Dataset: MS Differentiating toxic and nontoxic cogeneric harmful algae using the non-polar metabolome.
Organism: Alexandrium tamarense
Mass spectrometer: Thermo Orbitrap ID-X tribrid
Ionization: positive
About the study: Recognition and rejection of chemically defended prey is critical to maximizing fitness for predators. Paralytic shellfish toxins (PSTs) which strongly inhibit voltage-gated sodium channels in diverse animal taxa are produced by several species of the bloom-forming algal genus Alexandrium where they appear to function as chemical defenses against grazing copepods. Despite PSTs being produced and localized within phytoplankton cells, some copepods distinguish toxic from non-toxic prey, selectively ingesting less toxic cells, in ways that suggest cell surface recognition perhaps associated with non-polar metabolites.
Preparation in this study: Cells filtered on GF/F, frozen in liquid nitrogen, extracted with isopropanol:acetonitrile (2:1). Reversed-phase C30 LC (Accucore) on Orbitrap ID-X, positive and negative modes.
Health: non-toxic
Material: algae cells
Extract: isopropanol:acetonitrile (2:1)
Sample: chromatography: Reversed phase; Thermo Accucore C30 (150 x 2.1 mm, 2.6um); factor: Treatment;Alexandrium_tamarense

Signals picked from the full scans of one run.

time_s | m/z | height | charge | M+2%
372 | 1957.136 | 8.1e5 | 1 | 56
372 | 1432.833 | 3.8e5 | 1 | 46
372 | 666.687 | 1.3e6 | - | -
372 | 1071.701 | 1.0e6 | 1 | 7
372 | 1082.715 | 6.2e5 | 1 | 34
372 | 952.724 | 5.2e5 | 1 | 41
372 | 1874.093 | 4.7e5 | 1 | 108
372 | 945.611 | 4.3e5 | 1 | 30
372 | 636.556 | 4.0e5 | 1 | -
372 | 1040.669 | 3.9e5 | 1 | 32
373 | 950.687 | 4.7e5 | 1 | -
373 | 830.687 | 5.9e5 | 1 | 25
373 | 882.551 | 4.0e5 | 1 | 28
373 | 760.609 | 4.0e5 | 1 | -
373 | 920.698 | 3.8e5 | 1 | -
374 | 980.754 | 3.4e5 | 1 | -
374 | 1116.771 | 3.4e5 | 1 | 32
374 | 844.703 | 3.2e5 | 1 | -
375 | 837.517 | 8.3e5 | 1 | 26
377 | 1060.818 | 1.1e6 | 1 | 31
377 | 1074.833 | 7.0e5 | 1 | 27
377 | 990.739 | 6.1e5 | 1 | 28
377 | 958.771 | 3.8e5 | 1 | 24
377 | 1018.771 | 4.5e5 | 1 | 22
378 | 1030.604 | 4.8e5 | 1 | 38
379 | 943.499 | 3.3e6 | 1 | 39
379 | 959.494 | 2.8e6 | 1 | 33
379 | 925.488 | 9.3e5 | 1 | 43
379 | 880.703 | 5.8e5 | 1 | -
379 | 810.625 | 3.3e5 | 1 | 19
380 | 686.572 | 2.3e6 | 1 | 12
380 | 984.786 | 1.3e6 | 1 | 26
380 | 908.755 | 1.1e6 | 1 | 19
380 | 691.527 | 7.0e5 | 1 | 17
380 | 914.708 | 6.9e5 | 1 | 23
380 | 922.771 | 6.6e5 | 1 | 19
380 | 866.708 | 4.9e5 | 1 | 15
380 | 1086.833 | 4.7e5 | 1 | 31
380 | 965.481 | 4.3e5 | 1 | 49
380 | 894.718 | 4.0e5 | 1 | 15
380 | 919.664 | 3.4e5 | 1 | -
380 | 714.603 | 3.3e5 | 1 | -
380 | 838.677 | 6.1e5 | 1 | 16
380 | 942.740 | 5.7e5 | 1 | 22
380 | 644.561 | 5.5e5 | 1 | 13
381 | 998.802 | 8.6e5 | 1 | 22
381 | 635.609 | 5.3e5 | 1 | -
381 | 1012.637 | 3.6e5 | 1 | -
381 | 900.729 | 7.2e5 | 1 | 20
381 | 590.551 | 6.4e5 | 1 | -
381 | 966.739 | 4.1e5 | 1 | -
381 | 612.533 | 3.5e5 | 1 | -
382 | 1008.786 | 9.1e5 | 1 | 27
382 | 677.656 | 7.1e5 | 1 | 11
382 | 1022.802 | 5.4e5 | 1 | 26
382 | 938.708 | 5.1e5 | 1 | -
382 | 1136.849 | 4.6e5 | 1 | 37
382 | 691.671 | 4.1e5 | 1 | 12
382 | 1210.943 | 3.5e5 | 1 | 36
382 | 480.514 | 9.8e5 | 1 | -
382 | 1554.107 | 8.8e5 | 1 | 51
382 | 1150.865 | 3.6e5 | 1 | 36
383 | 1166.787 | 2.2e6 | 1 | 33
383 | 1066.771 | 3.5e5 | - | -
384 | 883.585 | 2.5e6 | 1 | 20
384 | 948.708 | 1.4e6 | 1 | 23
384 | 962.724 | 7.9e5 | 1 | -
384 | 905.641 | 6.4e5 | - | -
384 | 842.687 | 3.3e5 | 1 | -
384 | 866.630 | 8.6e5 | 1 | 20
384 | 1874.094 | 4.2e5 | 1 | -
384 | 1071.702 | 3.7e5 | 1 | -
385 | 966.572 | 2.3e6 | - | -
385 | 989.561 | 2.2e6 | 1 | 25
385 | 907.522 | 1.3e6 | 1 | 13
385 | 1092.738 | 1.2e6 | 1 | 16
385 | 1070.823 | 6.0e5 | 1 | 26
385 | 1022.744 | 5.1e5 | 1 | 25
385 | 1006.749 | 4.3e5 | - | -
386 | 911.745 | 5.9e5 | 1 | 28
386 | 1060.818 | 3.5e5 | - | -
386 | 952.703 | 6.1e5 | 1 | -
386 | 1264.933 | 4.2e5 | 1 | 46
386 | 876.729 | 4.2e5 | 1 | 17
386 | 762.709 | 3.9e5 | 1 | -
387 | 832.241 | 1.7e6 | 1 | 44
387 | 675.604 | 9.1e5 | 1 | 11
387 | 802.740 | 6.1e5 | 1 | 18
387 | 1380.913 | 5.3e5 | 1 | 35
387 | 697.586 | 4.3e5 | 1 | -
387 | 877.653 | 3.6e5 | - | -
387 | 701.619 | 2.9e6 | 1 | 8
387 | 1160.003 | 1.7e6 | 1 | 35
387 | 788.724 | 1.4e6 | 1 | 17
387 | 746.677 | 1.1e6 | 1 | 17
387 | 854.630 | 9.9e5 | 1 | 20
387 | 1094.754 | 6.4e5 | 1 | 27
387 | 1280.882 | 5.4e5 | 1 | 34
388 | 591.496 | 2.4e6 | 1 | 6
388 | 723.601 | 1.9e6 | 1 | 12
388 | 586.541 | 1.6e6 | 1 | -
388 | 436.342 | 1.4e6 | 1 | -
388 | 960.786 | 8.9e5 | 1 | 24
388 | 872.698 | 6.1e5 | 1 | 18
388 | 1474.953 | 4.7e5 | 1 | 59
388 | 551.503 | 4.0e5 | 1 | -
388 | 918.739 | 3.5e5 | - | -
388 | 1066.755 | 9.8e5 | 1 | 26
388 | 1147.909 | 8.1e5 | 1 | 32
388 | 890.708 | 7.9e5 | 1 | 22
388 | 974.802 | 6.7e5 | 1 | -
388 | 1142.953 | 3.9e5 | 1 | 45
388 | 919.742 | 3.6e5 | 1 | -
388 | 393.298 | 3.5e5 | - | -
389 | 1186.018 | 2.0e6 | 1 | 32
389 | 899.818 | 4.4e5 | 1 | -
389 | 902.687 | 4.1e5 | - | -
389 | 582.630 | 3.5e5 | - | -
389 | 617.512 | 3.4e6 | 1 | 7
389 | 1212.034 | 1.3e6 | 1 | 33
389 | 987.805 | 7.6e5 | 1 | -
389 | 986.802 | 7.6e5 | - | -
389 | 554.598 | 6.2e5 | 1 | -
389 | 1000.817 | 6.0e5 | - | -
389 | 917.728 | 5.8e5 | - | -
389 | 766.635 | 4.8e5 | 1 | -
389 | 577.519 | 4.6e5 | 1 | -
389 | 928.672 | 4.0e5 | - | -
389 | 685.499 | 3.4e5 | 1 | -
390 | 743.559 | 1.3e6 | 1 | 16
390 | 922.714 | 1.1e6 | 1 | -
390 | 849.662 | 5.5e5 | 1 | -
390 | 531.522 | 4.2e5 | 1 | -
391 | 535.556 | 1.2e6 | 1 | -
391 | 622.661 | 7.5e5 | 1 | -
391 | 638.572 | 3.7e5 | - | -
391 | 636.677 | 6.2e5 | 1 | -
391 | 693.564 | 3.8e5 | - | -
391 | 940.723 | 3.5e5 | - | -
392 | 861.658 | 4.5e5 | 1 | -
392 | 903.563 | 3.7e5 | 1 | -
392 | 896.649 | 3.5e5 | 1 | -
392 | 776.598 | 3.4e5 | 1 | -
392 | 1454.929 | 3.4e5 | 1 | 35
392 | 895.621 | 2.0e6 | 1 | 21
392 | 918.698 | 1.0e6 | 1 | -
392 | 856.703 | 9.1e5 | 1 | -
392 | 764.619 | 8.9e5 | 1 | 18
392 | 688.609 | 4.8e5 | 1 | -
392 | 173.448 | 4.7e5 | - | -
392 | 1304.881 | 4.1e5 | 1 | -
392 | 1010.801 | 3.4e5 | - | -
393 | 662.572 | 3.8e5 | 1 | -
393 | 884.734 | 3.5e5 | 1 | -
393 | 1006.807 | 3.3e5 | - | -
393 | 1144.769 | 4.8e5 | - | -
393 | 1355.805 | 4.1e5 | 1 | 46
393 | 1372.832 | 4.1e5 | 1 | -
394 | 800.604 | 1.1e6 | - | -
394 | 815.623 | 5.4e5 | - | -
394 | 1121.726 | 9.4e5 | 1 | 26
394 | 879.600 | 9.4e5 | - | -
394 | 1004.734 | 5.0e5 | 1 | -
394 | 936.707 | 5.0e5 | 1 | -
394 | 1744.260 | 4.5e5 | - | -
394 | 173.449 | 4.2e5 | - | -
395 | 964.739 | 3.0e6 | 1 | -
395 | 892.645 | 2.2e6 | 1 | 18
395 | 907.656 | 1.8e6 | 1 | -
395 | 826.713 | 1.7e6 | 1 | 15
395 | 868.645 | 1.5e6 | 1 | 25
395 | 901.574 | 5.8e5 | 1 | -
395 | 852.671 | 5.6e5 | 1 | -
395 | 911.674 | 4.3e5 | - | -
395 | 920.677 | 4.2e5 | - | -
395 | 840.672 | 3.9e5 | 1 | -
395 | 1748.211 | 3.9e5 | 1 | 100
395 | 1034.802 | 3.4e5 | 1 | -
396 | 478.389 | 3.4e6 | 1 | -
396 | 1142.787 | 9.9e5 | 1 | -
396 | 1016.740 | 8.9e5 | 1 | 20
396 | 934.749 | 4.6e5 | 1 | -
396 | 832.645 | 4.0e5 | 1 | -
396 | 492.405 | 1.5e6 | - | -
396 | 804.614 | 1.3e6 | 1 | 16
396 | 944.755 | 1.2e6 | 1 | -
396 | 1090.755 | 5.7e5 | 1 | 37
396 | 898.749 | 3.6e5 | 1 | -
397 | 916.724 | 3.4e6 | 1 | 17
397 | 1000.818 | 2.3e6 | 1 | 21
397 | 748.567 | 1.1e6 | 1 | 17
397 | 921.679 | 8.1e5 | 1 | -
397 | 857.649 | 6.7e5 | - | -
397 | 1164.901 | 3.9e5 | 1 | -
397 | 413.266 | 9.4e5 | 1 | -
397 | 1196.928 | 5.5e5 | 1 | -
397 | 638.608 | 5.4e5 | 1 | -
398 | 928.760 | 2.5e6 | 1 | -
398 | 814.619 | 1.2e6 | - | -
398 | 568.530 | 6.6e5 | 1 | -
